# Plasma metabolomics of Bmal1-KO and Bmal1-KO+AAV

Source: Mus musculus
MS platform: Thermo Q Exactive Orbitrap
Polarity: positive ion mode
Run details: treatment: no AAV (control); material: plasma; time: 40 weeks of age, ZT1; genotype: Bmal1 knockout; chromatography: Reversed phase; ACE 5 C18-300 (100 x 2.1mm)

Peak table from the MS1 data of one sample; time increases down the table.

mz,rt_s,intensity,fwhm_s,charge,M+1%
502.292,716,1.7e5,6,1,33
254.173,717,9.4e4,4,1,18
122.547,717,3.9e5,89,-,-
81.521,717,2.9e5,6,-,-
245.116,718,1.5e5,3,1,16
237.148,718,1.2e5,3,1,16
378.239,719,1.0e5,3,1,21
304.175,720,2.8e5,3,1,17
113.060,720,2.1e5,4,1,8
309.130,720,1.7e5,3,1,15
331.226,720,1.7e5,3,1,24
201.184,721,9.2e4,7,-,-
313.236,721,9.1e4,3,1,19
81.521,722,3.0e5,2,-,-
199.169,722,6.0e5,5,1,14
214.089,724,2.6e5,3,1,12
81.521,725,2.9e5,3,-,-
167.106,725,1.1e5,54,1,12
367.331,727,5.0e5,3,1,23
81.521,727,3.2e5,3,-,-
389.313,727,1.3e5,3,1,27
177.127,727,8.8e4,4,-,-
267.158,729,1.2e5,4,1,14
296.255,729,5.8e5,3,1,18
259.190,729,3.7e5,3,1,13
81.521,729,3.0e5,5,-,-
229.179,729,2.4e5,3,1,11
241.179,729,1.6e5,3,1,17
167.012,729,4.2e5,90,-,-
211.132,729,1.1e5,4,1,14
169.158,730,5.7e5,4,1,12
172.169,731,1.1e5,3,1,12
155.143,732,1.1e5,4,1,12
404.206,733,6.8e5,3,1,23
425.135,733,6.3e5,3,1,26
432.237,733,2.9e5,3,1,24
253.143,733,1.4e5,3,1,16
409.161,734,8.5e5,3,1,25
81.521,736,2.8e5,3,-,-
290.268,736,5.1e5,3,1,16
